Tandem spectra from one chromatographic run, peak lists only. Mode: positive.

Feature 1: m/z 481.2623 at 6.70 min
{"peaks": {"121.0977": 6, "155.0835": 6, "169.1731": 6, "172.0970": 17, "251.1239": 8, "315.2541": 6, "343.2216": 8, "345.2305": 6, "435.4972": 7, "481.2632": 100}}

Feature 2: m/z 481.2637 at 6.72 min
{"peaks": {"123.0767": 7, "157.1300": 7, "172.0955": 10, "173.0819": 8, "282.1954": 7, "343.2285": 20, "434.2288": 8, "462.4334": 10, "479.2393": 11, "481.2620": 100}}

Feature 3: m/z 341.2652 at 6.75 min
{"peaks": {"98.1067": 10, "99.0829": 9, "161.1346": 9, "162.9108": 10, "231.0580": 10, "283.2684": 12, "295.1945": 9, "297.1684": 9, "301.1877": 9, "341.2664": 100}}

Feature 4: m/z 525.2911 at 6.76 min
{"peaks": {"90.9152": 9, "172.0957": 13, "184.8848": 13, "252.8764": 9, "297.2420": 9, "311.2575": 12, "439.1513": 9, "500.9039": 9, "523.2695": 11, "525.2879": 100}}

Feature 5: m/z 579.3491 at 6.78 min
{"peaks": {"172.0370": 9, "174.1003": 11, "291.1986": 10, "301.1408": 27, "327.2317": 11, "474.8176": 10, "489.4520": 10, "534.3433": 11, "577.0326": 11, "579.3519": 100}}

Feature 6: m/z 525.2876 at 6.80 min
{"peaks": {"109.0622": 10, "158.0809": 10, "163.1114": 9, "184.8895": 10, "208.9060": 9, "249.1852": 9, "355.2842": 9, "360.9077": 9, "385.2962": 12, "525.2900": 100}}

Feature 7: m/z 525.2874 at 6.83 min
{"peaks": {"148.0000": 7, "172.0953": 8, "173.1286": 7, "184.8891": 9, "184.9200": 7, "261.0717": 7, "301.1405": 8, "315.1918": 10, "523.3606": 10, "525.2899": 100}}

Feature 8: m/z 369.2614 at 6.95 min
{"peaks": {"158.0811": 8, "159.0723": 6, "161.0944": 7, "184.8843": 18, "184.9175": 7, "203.1060": 8, "222.0440": 7, "312.9576": 8, "353.1783": 8, "369.2603": 100}}

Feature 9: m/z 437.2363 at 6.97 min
{"peaks": {"184.8878": 16, "186.1127": 9, "196.0632": 8, "225.1710": 8, "237.1838": 9, "244.0256": 10, "252.8650": 10, "329.1804": 11, "417.4248": 9, "437.2350": 100}}

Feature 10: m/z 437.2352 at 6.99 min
{"peaks": {"107.0456": 12, "128.9541": 10, "174.9935": 11, "184.8931": 39, "185.8905": 10, "189.1666": 17, "326.1938": 9, "435.3043": 10, "435.3819": 13, "437.2350": 100}}

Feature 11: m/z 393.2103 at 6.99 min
{"peaks": {"134.0938": 11, "149.0249": 16, "159.0824": 13, "184.8861": 14, "205.1936": 11, "207.1745": 10, "224.0390": 11, "240.0887": 13, "252.1343": 13, "393.2099": 100}}

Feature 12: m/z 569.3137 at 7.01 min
{"peaks": {"158.9680": 14, "172.8804": 9, "184.9770": 10, "200.9587": 9, "226.9515": 15, "240.0887": 10, "324.1935": 10, "509.1161": 10, "525.3167": 10, "569.3145": 100}}

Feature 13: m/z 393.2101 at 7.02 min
{"peaks": {"120.9842": 12, "134.0936": 11, "149.0224": 19, "172.0972": 18, "172.1144": 15, "184.8903": 22, "327.2346": 11, "333.2901": 11, "391.2885": 14, "393.2121": 100}}

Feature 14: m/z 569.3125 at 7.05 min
{"peaks": {"82.0541": 9, "162.9059": 9, "172.0997": 12, "184.8878": 11, "190.8993": 8, "226.9506": 14, "284.9543": 8, "298.1290": 9, "399.2418": 7, "569.3181": 100}}

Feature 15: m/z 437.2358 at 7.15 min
{"peaks": {"126.0252": 11, "149.0237": 18, "150.0312": 16, "167.0396": 10, "184.8893": 18, "214.2512": 13, "214.9309": 10, "233.1177": 11, "253.8734": 15, "437.2342": 100}}

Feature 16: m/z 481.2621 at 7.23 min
{"peaks": {"174.1058": 8, "184.8842": 13, "256.0730": 6, "270.8652": 6, "273.1864": 7, "306.1382": 6, "335.8609": 6, "352.8124": 7, "456.0957": 6, "481.2605": 100}}

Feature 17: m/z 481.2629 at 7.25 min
{"peaks": {"141.0703": 7, "172.0951": 7, "188.0992": 7, "240.0919": 10, "244.1375": 8, "254.1079": 6, "302.8188": 8, "405.8346": 7, "419.3808": 6, "481.2632": 100}}

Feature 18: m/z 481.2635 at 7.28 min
{"peaks": {"184.8835": 9, "184.9824": 7, "236.2816": 7, "254.1014": 8, "254.2599": 7, "301.1778": 8, "323.1887": 8, "464.2271": 7, "479.3512": 7, "481.2620": 100}}

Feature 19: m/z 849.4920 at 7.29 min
{"peaks": {"165.9289": 13, "191.0303": 11, "244.8446": 11, "299.2584": 100, "300.2613": 16, "301.2701": 12, "308.9268": 14, "396.0788": 12, "461.8147": 11, "753.1512": 11}}

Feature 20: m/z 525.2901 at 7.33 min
{"peaks": {"175.0776": 9, "184.8892": 11, "240.0961": 8, "252.8782": 13, "306.8898": 9, "348.8212": 9, "467.8016": 9, "522.5886": 9, "523.6011": 10, "525.2895": 100}}

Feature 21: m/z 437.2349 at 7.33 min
{"peaks": {"172.0974": 23, "183.0625": 9, "184.8883": 21, "222.9395": 9, "244.8492": 10, "278.8202": 10, "342.1890": 9, "368.8553": 9, "435.2128": 13, "437.2343": 100}}

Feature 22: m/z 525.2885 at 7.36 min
{"peaks": {"179.1753": 9, "184.8911": 14, "185.8890": 7, "203.0662": 7, "219.1181": 7, "251.1187": 9, "254.1106": 7, "322.9561": 7, "346.7931": 12, "525.2881": 100}}

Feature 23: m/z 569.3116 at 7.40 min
{"peaks": {"162.9133": 9, "164.9825": 9, "215.0091": 9, "226.9489": 9, "238.8609": 9, "240.0852": 10, "246.0664": 11, "332.8216": 8, "567.2993": 10, "569.3129": 100}}

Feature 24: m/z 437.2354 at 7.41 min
{"peaks": {"116.9750": 9, "147.0268": 10, "155.0117": 10, "184.8887": 15, "185.0090": 10, "250.1649": 9, "269.0453": 9, "333.7686": 10, "370.8308": 12, "437.2347": 100}}

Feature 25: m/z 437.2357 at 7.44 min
{"peaks": {"96.0716": 8, "136.0742": 8, "158.0137": 8, "172.0959": 13, "184.8908": 8, "243.0230": 9, "284.9736": 9, "291.8364": 8, "371.2979": 9, "437.2350": 100}}

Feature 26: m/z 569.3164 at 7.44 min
{"peaks": {"158.9667": 8, "184.8900": 14, "226.9499": 12, "238.8976": 8, "291.2255": 9, "307.2547": 10, "314.7599": 9, "338.9123": 9, "560.1631": 8, "569.3141": 100}}

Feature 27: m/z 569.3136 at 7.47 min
{"peaks": {"157.8633": 9, "158.0782": 10, "158.9580": 9, "346.7887": 9, "359.1910": 9, "407.1438": 9, "455.7420": 8, "546.9558": 11, "567.2943": 13, "569.3134": 100}}

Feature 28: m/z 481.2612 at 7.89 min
{"peaks": {"158.0849": 13, "226.8980": 13, "246.8620": 19, "248.9236": 16, "289.6877": 15, "308.8040": 13, "314.2632": 12, "390.2095": 13, "409.7958": 19, "481.2621": 100}}

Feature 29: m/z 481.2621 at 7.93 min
{"peaks": {"172.0939": 8, "215.0354": 7, "245.0838": 8, "254.0978": 11, "303.9054": 7, "321.2581": 8, "330.9423": 8, "391.7779": 8, "393.9015": 8, "481.2614": 100}}

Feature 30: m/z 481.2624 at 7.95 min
{"peaks": {"120.0827": 7, "158.0833": 8, "172.0931": 11, "254.1009": 8, "313.8440": 8, "326.7715": 9, "370.9995": 8, "374.3459": 9, "388.2800": 8, "481.2594": 100}}

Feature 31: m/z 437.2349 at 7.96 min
{"peaks": {"176.9735": 8, "191.9266": 10, "294.8292": 11, "322.1919": 8, "325.2964": 9, "350.3294": 10, "352.8117": 8, "377.3592": 8, "425.2336": 9, "437.2357": 100}}

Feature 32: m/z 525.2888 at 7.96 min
{"peaks": {"170.0352": 13, "172.1008": 12, "191.9487": 10, "225.0275": 11, "250.8950": 8, "271.9257": 10, "378.7622": 10, "388.1978": 10, "432.2140": 8, "525.2869": 100}}

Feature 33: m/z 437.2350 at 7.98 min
{"peaks": {"109.0434": 13, "166.9338": 14, "167.8802": 13, "252.0201": 13, "259.1096": 15, "267.1381": 14, "275.1473": 14, "302.8733": 14, "335.1609": 17, "437.2340": 100}}

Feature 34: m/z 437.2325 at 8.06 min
{"peaks": {"206.9293": 10, "214.9143": 21, "230.8961": 10, "234.9650": 14, "250.9338": 18, "291.9351": 10, "371.0378": 14, "398.8085": 10, "435.1282": 10, "437.2353": 100}}

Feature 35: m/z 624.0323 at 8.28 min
{"peaks": {"351.9592": 3, "393.9700": 5, "455.9839": 4, "475.9920": 5, "477.9863": 4, "540.0045": 20, "558.0185": 6, "622.0287": 100, "624.0360": 3}}

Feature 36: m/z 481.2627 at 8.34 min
{"peaks": {"230.8864": 24, "254.1104": 14, "332.8686": 13, "367.2604": 13, "372.3367": 14, "394.2957": 13, "404.1414": 19, "417.2940": 15, "429.9974": 13, "481.2618": 100}}

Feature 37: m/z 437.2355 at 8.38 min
{"peaks": {"130.0193": 14, "159.0194": 13, "159.9859": 12, "257.0563": 12, "295.1887": 13, "331.2133": 14, "352.8527": 12, "361.3381": 13, "384.1897": 12, "437.2374": 100}}

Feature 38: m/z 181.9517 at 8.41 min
{"peaks": {"96.9719": 30, "97.9680": 100, "100.9319": 23, "115.0545": 13, "118.9245": 13, "139.0187": 12, "141.9552": 24, "156.0107": 13, "159.9651": 13, "165.0234": 13}}

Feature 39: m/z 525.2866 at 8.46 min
{"peaks": {"138.9671": 11, "172.9375": 12, "318.0873": 12, "322.7128": 13, "388.9499": 12, "421.8951": 13, "449.2938": 11, "459.1263": 12, "465.2287": 11, "525.2917": 100}}

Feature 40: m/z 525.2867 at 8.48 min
{"peaks": {"110.0680": 16, "169.0697": 10, "191.0298": 10, "256.8459": 10, "362.8926": 12, "405.9617": 10, "409.4496": 11, "430.8428": 10, "440.1471": 10, "525.2865": 100}}

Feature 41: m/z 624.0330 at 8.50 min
{"peaks": {"331.9529": 3, "351.9580": 3, "393.9719": 5, "475.9935": 4, "477.9919": 5, "540.0048": 15, "558.0165": 4, "622.0289": 100}}

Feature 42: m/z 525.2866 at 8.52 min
{"peaks": {"158.0771": 11, "226.0124": 12, "305.1258": 13, "311.1660": 19, "313.2091": 16, "375.1611": 12, "478.9844": 12, "479.1367": 16, "520.7421": 12, "525.2894": 100}}

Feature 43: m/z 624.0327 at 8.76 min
{"peaks": {"393.9713": 4, "455.9852": 3, "475.9948": 5, "477.9901": 8, "540.0070": 16, "541.0123": 3, "558.0172": 5, "622.0301": 100, "624.0350": 5}}

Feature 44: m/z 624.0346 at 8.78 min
{"peaks": {"393.9714": 6, "413.9760": 5, "455.9905": 4, "475.9914": 5, "477.9864": 8, "540.0057": 12, "558.0145": 8, "622.0285": 100}}

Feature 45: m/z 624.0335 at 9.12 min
{"peaks": {"393.9680": 4, "455.9856": 4, "475.9951": 4, "477.9882": 8, "540.0038": 14, "558.0156": 6, "622.0294": 100, "624.0320": 4}}

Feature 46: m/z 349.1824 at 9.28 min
{"peaks": {"110.0399": 12, "200.0323": 12, "202.9328": 11, "209.0006": 16, "229.8477": 11, "257.1454": 12, "271.9321": 11, "279.8926": 13, "326.9330": 12, "349.1832": 100}}

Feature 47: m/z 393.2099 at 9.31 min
{"peaks": {"175.9437": 8, "179.0475": 8, "226.8860": 8, "309.1499": 12, "311.0654": 9, "311.1617": 8, "329.0741": 11, "329.1761": 15, "347.1874": 12, "393.2089": 100}}

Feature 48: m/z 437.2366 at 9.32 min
{"peaks": {"153.0997": 12, "219.0267": 12, "225.0513": 12, "271.0905": 13, "323.9319": 12, "327.1621": 16, "344.9406": 12, "371.1603": 12, "400.9431": 15, "437.2340": 100}}

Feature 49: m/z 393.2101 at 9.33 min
{"peaks": {"136.0465": 4, "184.0452": 4, "282.0586": 4, "285.1685": 6, "295.2000": 6, "311.1710": 8, "329.1822": 9, "332.1837": 4, "347.1890": 11, "393.2091": 100}}

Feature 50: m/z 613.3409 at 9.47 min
{"peaks": {"139.1240": 7, "186.1137": 7, "199.1476": 7, "219.9984": 7, "284.1821": 9, "417.3586": 7, "524.9689": 7, "543.0623": 7, "558.5456": 8, "613.3397": 100}}

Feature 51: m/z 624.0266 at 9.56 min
{"peaks": {"475.9926": 3, "477.9863": 7, "540.0047": 13, "558.0186": 5, "622.0292": 100}}

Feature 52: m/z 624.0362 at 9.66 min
{"peaks": {"393.9691": 4, "455.9906": 5, "475.9949": 4, "477.9881": 9, "540.0056": 16, "558.0127": 4, "622.0294": 100, "624.0325": 3}}

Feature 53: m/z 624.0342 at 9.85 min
{"peaks": {"289.9440": 3, "331.9532": 4, "393.9702": 7, "475.9951": 3, "477.9890": 6, "540.0058": 13, "541.0081": 3, "558.0153": 6, "622.0301": 100}}

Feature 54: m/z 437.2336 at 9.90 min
{"peaks": {"158.0809": 17, "172.0955": 21, "224.1428": 11, "240.0859": 12, "243.0357": 12, "323.2418": 14, "327.0575": 11, "381.0599": 12, "397.2739": 12, "437.2356": 100}}

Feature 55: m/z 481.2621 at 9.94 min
{"peaks": {"82.9586": 9, "226.0485": 10, "237.0397": 9, "244.9204": 10, "274.8642": 11, "313.2000": 12, "341.0422": 9, "343.1968": 11, "406.0141": 11, "481.2603": 100}}

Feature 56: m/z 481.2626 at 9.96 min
{"peaks": {"171.0814": 12, "172.0956": 20, "186.1147": 20, "202.8933": 12, "221.0820": 12, "275.1212": 12, "280.0458": 12, "339.2018": 13, "382.1859": 12, "481.2603": 100}}

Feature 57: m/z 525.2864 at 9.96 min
{"peaks": {"133.0651": 8, "189.0023": 7, "221.1559": 7, "242.1007": 7, "292.8835": 7, "294.8462": 7, "301.1359": 8, "355.3889": 7, "515.8822": 8, "525.2890": 100}}

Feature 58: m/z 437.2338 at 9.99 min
{"peaks": {"109.0269": 14, "127.1096": 11, "268.9249": 11, "271.0840": 14, "295.1902": 13, "297.0587": 14, "325.2032": 11, "394.1539": 11, "423.2397": 11, "437.2349": 100}}

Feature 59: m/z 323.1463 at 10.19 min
{"peaks": {"97.0248": 15, "145.1073": 15, "229.9913": 15, "245.9945": 23, "251.1215": 55, "260.0113": 28, "278.0195": 28, "290.0205": 22, "308.0309": 34, "323.1466": 100}}

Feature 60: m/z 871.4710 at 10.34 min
{"peaks": {"176.9931": 17, "195.0049": 17, "274.9717": 12, "299.2596": 77, "445.8578": 12, "493.2449": 16, "573.2176": 100, "574.2280": 26, "647.2500": 14, "871.4745": 28}}

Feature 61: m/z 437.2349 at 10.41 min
{"peaks": {"113.0906": 8, "164.1079": 8, "174.0556": 9, "239.1282": 8, "301.1634": 8, "317.1663": 8, "317.2006": 8, "369.1984": 8, "435.2238": 8, "437.2346": 100}}

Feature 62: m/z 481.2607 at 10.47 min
{"peaks": {"142.0729": 8, "172.1004": 16, "186.1058": 8, "195.1372": 7, "239.0300": 8, "249.1789": 8, "288.8561": 7, "374.7612": 9, "415.1004": 7, "481.2633": 100}}

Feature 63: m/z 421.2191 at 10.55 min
{"peaks": {"149.0318": 10, "167.0751": 10, "171.1412": 11, "203.0518": 10, "203.1113": 10, "214.1123": 10, "218.0804": 11, "242.8528": 10, "339.3152": 10, "421.2159": 100}}

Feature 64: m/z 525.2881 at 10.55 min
{"peaks": {"164.0774": 7, "181.0960": 9, "241.0934": 8, "252.8761": 8, "301.1393": 12, "363.0253": 8, "387.0940": 11, "443.2261": 7, "486.5317": 7, "525.2874": 100}}

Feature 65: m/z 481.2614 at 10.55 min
{"peaks": {"158.0778": 10, "173.0997": 10, "184.8916": 8, "240.9144": 9, "249.1034": 9, "254.1061": 9, "309.2756": 8, "315.1482": 11, "479.2519": 15, "481.2607": 100}}

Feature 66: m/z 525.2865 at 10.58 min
{"peaks": {"144.1010": 8, "146.9763": 7, "184.8884": 14, "249.1060": 14, "252.8755": 8, "301.1398": 23, "477.1637": 8, "508.0203": 8, "523.2664": 9, "525.2890": 100}}

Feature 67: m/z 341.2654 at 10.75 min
{"peaks": {"93.0715": 11, "109.1036": 11, "117.0653": 11, "132.9206": 11, "149.0221": 12, "163.1518": 11, "175.1140": 11, "209.1558": 12, "295.2110": 11, "341.2664": 100}}

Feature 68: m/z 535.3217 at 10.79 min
{"peaks": {"96.0852": 7, "167.0931": 8, "172.0995": 13, "184.8847": 8, "208.0533": 7, "254.1016": 8, "305.2442": 12, "321.2327": 7, "533.3708": 7, "535.3214": 100}}

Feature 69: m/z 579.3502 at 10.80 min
{"peaks": {"121.0977": 11, "172.0950": 18, "174.1002": 12, "240.0820": 12, "252.1243": 12, "257.0690": 12, "284.8187": 10, "297.2471": 14, "521.3458": 14, "579.3482": 100}}

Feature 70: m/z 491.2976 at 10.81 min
{"peaks": {"173.0553": 12, "173.0789": 13, "184.8875": 17, "212.0898": 10, "322.2598": 11, "373.2235": 15, "445.3618": 19, "488.3553": 16, "489.3906": 16, "491.2951": 100}}

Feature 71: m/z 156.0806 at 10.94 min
{"peaks": {"75.0319": 7, "81.0201": 11, "104.0476": 11, "109.0830": 10, "127.0670": 12, "128.0629": 12, "129.0699": 11, "133.8345": 6, "156.0798": 100}}

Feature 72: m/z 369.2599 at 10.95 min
{"peaks": {"110.1089": 9, "111.1187": 9, "147.0800": 9, "158.0359": 9, "184.8882": 15, "224.0982": 11, "248.1351": 9, "257.1043": 8, "363.7948": 9, "369.2613": 100}}

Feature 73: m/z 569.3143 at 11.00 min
{"peaks": {"158.9619": 14, "219.1710": 10, "242.8467": 10, "243.1194": 10, "266.8947": 10, "268.8142": 11, "371.1719": 9, "407.2005": 11, "567.2050": 10, "569.3162": 100}}

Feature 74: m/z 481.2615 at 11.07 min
{"peaks": {"140.0662": 7, "172.0966": 14, "179.0983": 7, "193.0135": 9, "211.9628": 7, "224.9712": 7, "242.8439": 9, "310.9845": 7, "479.2361": 11, "481.2623": 100}}

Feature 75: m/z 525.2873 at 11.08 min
{"peaks": {"184.8897": 12, "240.0918": 6, "252.1659": 7, "252.8755": 8, "254.1093": 6, "268.3063": 5, "399.9055": 6, "522.5966": 10, "523.6459": 6, "525.2870": 100}}

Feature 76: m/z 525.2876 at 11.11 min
{"peaks": {"184.8897": 18, "238.1275": 8, "252.8724": 13, "252.9695": 8, "324.8979": 8, "346.7863": 9, "359.2230": 14, "360.2172": 10, "516.3253": 8, "525.2867": 100}}

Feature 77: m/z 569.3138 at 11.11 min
{"peaks": {"158.9635": 16, "226.9503": 27, "294.8721": 12, "373.2392": 10, "446.7070": 11, "478.2548": 11, "484.3207": 10, "494.3991": 13, "567.3143": 12, "569.3137": 100}}

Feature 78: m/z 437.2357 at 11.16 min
{"peaks": {"149.0275": 13, "162.9948": 9, "181.1071": 9, "184.8884": 29, "189.8151": 11, "263.2027": 9, "389.3002": 12, "395.2564": 9, "401.2743": 11, "437.2354": 100}}

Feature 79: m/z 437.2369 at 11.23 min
{"peaks": {"141.1268": 7, "144.0392": 8, "155.1407": 7, "184.8909": 18, "275.1412": 7, "277.1330": 7, "334.1760": 6, "379.2386": 7, "388.3392": 7, "437.2358": 100}}

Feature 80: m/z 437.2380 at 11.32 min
{"peaks": {"171.0974": 6, "184.8041": 6, "184.8884": 6, "206.9772": 7, "235.9854": 6, "253.2531": 7, "266.2624": 6, "268.0819": 6, "354.9439": 6, "437.2366": 100}}

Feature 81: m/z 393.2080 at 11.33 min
{"peaks": {"122.9755": 14, "171.1130": 11, "172.0933": 17, "184.8859": 11, "243.1725": 11, "265.0636": 17, "267.1291": 11, "275.1118": 11, "332.1446": 11, "393.2082": 100}}

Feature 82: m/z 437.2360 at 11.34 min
{"peaks": {"138.1041": 6, "157.9737": 5, "171.0220": 6, "184.8861": 8, "185.8920": 8, "195.1126": 5, "380.3391": 6, "394.1705": 6, "408.2287": 7, "437.2344": 100}}

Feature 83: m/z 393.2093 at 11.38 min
{"peaks": {"149.0200": 17, "150.0237": 11, "155.0712": 11, "158.9935": 14, "172.0931": 12, "179.1513": 13, "184.8892": 16, "237.1039": 12, "292.2172": 11, "393.2078": 100}}

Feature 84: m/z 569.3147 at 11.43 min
{"peaks": {"47.9103": 12, "184.8897": 17, "194.9569": 9, "226.8862": 9, "226.9461": 11, "238.1151": 10, "300.9533": 9, "337.1075": 15, "394.8965": 12, "569.3132": 100}}

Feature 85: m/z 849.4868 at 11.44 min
{"peaks": {"155.0069": 8, "161.8875": 8, "162.9946": 8, "185.0931": 9, "231.1790": 9, "299.2578": 100, "300.2597": 35, "345.1698": 8, "435.2532": 16, "435.3234": 9}}

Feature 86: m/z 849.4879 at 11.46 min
{"peaks": {"192.8782": 11, "198.9995": 9, "229.0503": 10, "282.8507": 9, "291.0023": 10, "299.2601": 100, "300.2620": 33, "306.8871": 13, "426.8015": 10, "589.2303": 9}}

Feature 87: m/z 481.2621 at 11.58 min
{"peaks": {"101.0583": 7, "168.1123": 8, "172.1159": 8, "184.8888": 9, "241.8719": 8, "254.1082": 11, "324.7947": 6, "479.2112": 9, "479.2417": 7, "481.2629": 100}}

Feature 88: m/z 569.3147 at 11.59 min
{"peaks": {"138.0665": 13, "162.9032": 9, "219.0209": 10, "241.0750": 10, "254.0979": 10, "262.0973": 9, "276.9376": 10, "477.3636": 11, "567.2712": 10, "569.3158": 100}}

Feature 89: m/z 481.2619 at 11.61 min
{"peaks": {"112.0805": 8, "147.0970": 11, "148.9810": 7, "166.1644": 9, "172.0927": 11, "218.9210": 7, "345.1957": 10, "404.8496": 7, "408.1279": 7, "481.2612": 100}}

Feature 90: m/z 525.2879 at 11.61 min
{"peaks": {"90.9760": 7, "125.0918": 7, "135.0030": 8, "177.0080": 7, "184.8905": 9, "300.8224": 9, "320.9731": 9, "322.7812": 8, "484.0538": 8, "525.2882": 100}}

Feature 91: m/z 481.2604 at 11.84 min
{"peaks": {"143.0888": 9, "163.0048": 10, "172.0949": 14, "246.8689": 9, "264.8739": 17, "282.8873": 12, "387.7641": 13, "412.9892": 10, "414.9848": 11, "481.2598": 100}}

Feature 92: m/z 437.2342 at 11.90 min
{"peaks": {"208.1138": 9, "254.7607": 8, "264.8741": 9, "315.9818": 8, "324.9740": 8, "341.3177": 9, "347.1855": 10, "357.3029": 8, "366.8952": 9, "437.2344": 100}}

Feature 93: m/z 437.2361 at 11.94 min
{"peaks": {"62.0517": 13, "141.9591": 11, "148.9809": 17, "179.0474": 12, "247.0777": 13, "258.1219": 11, "329.1704": 14, "360.8543": 11, "375.3462": 11, "437.2341": 100}}

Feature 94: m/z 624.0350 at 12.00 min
{"peaks": {"415.9743": 3, "455.9860": 4, "475.9932": 4, "477.9875": 3, "540.0057": 14, "558.0171": 4, "622.0287": 100, "624.0329": 4}}

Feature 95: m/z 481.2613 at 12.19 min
{"peaks": {"174.8995": 14, "186.9205": 29, "188.9170": 18, "206.9309": 13, "214.9195": 14, "218.9082": 12, "232.9195": 13, "248.8926": 15, "271.0740": 20, "481.2589": 100}}

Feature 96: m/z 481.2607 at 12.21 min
{"peaks": {"147.0800": 12, "192.9165": 22, "214.9183": 20, "220.9017": 16, "230.8989": 15, "323.1381": 12, "339.3555": 12, "380.8929": 13, "403.1368": 12, "481.2592": 100}}

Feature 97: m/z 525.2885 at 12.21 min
{"peaks": {"186.0488": 10, "202.8934": 16, "214.9160": 12, "230.8879": 16, "248.9059": 12, "313.2033": 12, "411.2658": 11, "441.1245": 22, "443.1623": 18, "525.2857": 100}}

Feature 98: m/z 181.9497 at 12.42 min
{"peaks": {"97.9677": 100, "100.9327": 25, "101.9531": 12, "105.0313": 18, "109.9775": 12, "113.9635": 23, "118.9202": 13, "132.9528": 11, "135.0583": 12, "141.9590": 18}}

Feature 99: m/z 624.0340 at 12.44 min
{"peaks": {"331.9529": 3, "393.9698": 4, "455.9827": 4, "475.9919": 6, "477.9918": 6, "540.0043": 14, "558.0159": 6, "622.0292": 100}}

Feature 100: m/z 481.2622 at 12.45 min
{"peaks": {"106.0626": 13, "154.0555": 13, "186.1112": 21, "209.1387": 12, "246.9091": 12, "339.3373": 14, "345.0810": 13, "353.3113": 13, "403.1374": 12, "481.2621": 100}}

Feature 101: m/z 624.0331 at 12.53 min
{"peaks": {"393.9688": 4, "475.9932": 4, "477.9888": 5, "540.0050": 12, "558.0134": 5, "622.0291": 100, "624.0335": 4}}

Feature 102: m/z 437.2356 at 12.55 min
{"peaks": {"266.1636": 17, "287.0986": 12, "321.7889": 13, "336.8336": 12, "349.8460": 12, "350.8915": 14, "354.8646": 13, "386.7892": 12, "404.2176": 15, "437.2346": 100}}

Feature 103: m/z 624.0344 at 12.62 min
{"peaks": {"393.9688": 5, "413.9802": 3, "475.9952": 6, "477.9874": 5, "540.0051": 13, "558.0217": 4, "622.0287": 100}}

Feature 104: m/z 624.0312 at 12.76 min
{"peaks": {"331.9544": 4, "393.9682": 5, "415.9698": 3, "455.9862": 5, "475.9933": 4, "477.9916": 6, "540.0074": 19, "558.0122": 7, "622.0291": 100, "624.0347": 4}}

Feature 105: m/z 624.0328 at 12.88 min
{"peaks": {"393.9688": 3, "475.9970": 3, "477.9886": 9, "540.0059": 14, "558.0186": 5, "622.0287": 100, "624.0363": 3}}

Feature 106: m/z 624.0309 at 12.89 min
{"peaks": {"393.9684": 5, "413.9759": 3, "455.9862": 3, "475.9915": 3, "477.9908": 5, "540.0066": 13, "558.0169": 5, "622.0294": 100, "624.0336": 3}}

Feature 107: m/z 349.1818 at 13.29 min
{"peaks": {"149.0707": 12, "151.0455": 13, "163.9120": 11, "189.1308": 11, "217.8781": 12, "250.9391": 11, "269.9070": 15, "283.0757": 11, "286.9370": 11, "349.1849": 100}}

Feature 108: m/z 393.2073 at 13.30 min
{"peaks": {"102.0238": 9, "110.0721": 10, "184.9848": 19, "297.3055": 9, "311.1662": 12, "327.1637": 11, "329.1770": 10, "331.2172": 9, "331.9846": 9, "393.2081": 100}}

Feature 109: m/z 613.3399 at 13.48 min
{"peaks": {"110.0693": 12, "345.0479": 15, "367.1770": 12, "409.3696": 14, "480.1387": 13, "485.5023": 16, "531.1640": 13, "549.9873": 12, "611.3252": 16, "613.3438": 100}}

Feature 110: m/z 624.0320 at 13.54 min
{"peaks": {"331.9518": 3, "393.9666": 3, "413.9738": 3, "475.9950": 4, "477.9868": 7, "540.0071": 15, "558.0173": 4, "622.0293": 100, "624.0323": 4}}

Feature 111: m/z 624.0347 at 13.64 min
{"peaks": {"393.9687": 5, "475.9944": 6, "477.9856": 4, "540.0048": 13, "558.0158": 6, "622.0291": 100, "624.0351": 3}}

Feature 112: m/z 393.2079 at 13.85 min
{"peaks": {"141.0015": 20, "141.0180": 19, "180.0169": 20, "217.9102": 20, "227.9599": 20, "246.9153": 18, "309.1447": 25, "346.9926": 20, "347.1827": 24, "393.2087": 100}}

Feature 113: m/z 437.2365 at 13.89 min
{"peaks": {"132.9344": 10, "136.0766": 10, "153.0258": 10, "167.0571": 12, "197.0103": 11, "221.1174": 10, "328.9850": 11, "337.2020": 11, "341.2512": 13, "437.2343": 100}}

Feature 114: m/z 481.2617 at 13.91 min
{"peaks": {"161.0210": 14, "173.0997": 12, "261.9684": 12, "318.9283": 13, "326.1178": 13, "345.6757": 13, "364.3976": 13, "416.2755": 14, "459.8466": 13, "481.2626": 100}}

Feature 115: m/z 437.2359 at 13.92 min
{"peaks": {"158.0833": 10, "158.8866": 9, "242.0233": 10, "272.0142": 9, "278.0269": 9, "279.0354": 9, "358.2087": 9, "383.8275": 10, "395.8249": 9, "437.2359": 100}}

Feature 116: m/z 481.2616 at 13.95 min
{"peaks": {"63.0895": 10, "195.0678": 11, "212.9824": 11, "300.8946": 11, "335.1420": 16, "363.7000": 12, "388.1548": 10, "417.1806": 15, "436.9339": 10, "481.2614": 100}}

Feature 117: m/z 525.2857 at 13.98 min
{"peaks": {"172.0946": 27, "197.1055": 9, "268.1108": 8, "294.1778": 9, "297.9573": 9, "316.0526": 8, "319.1416": 8, "411.4919": 9, "493.2770": 9, "525.2872": 100}}

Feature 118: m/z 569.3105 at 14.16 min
{"peaks": {"128.9517": 10, "141.1102": 8, "150.0431": 9, "158.0883": 12, "212.9737": 8, "221.0998": 8, "268.1204": 9, "269.0815": 8, "302.1786": 9, "569.3140": 100}}

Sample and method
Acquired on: maXis
Study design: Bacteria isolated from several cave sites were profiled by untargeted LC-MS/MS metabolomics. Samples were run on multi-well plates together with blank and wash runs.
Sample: run type: blank
Data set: Cave Bacteria Metabolic Profiling
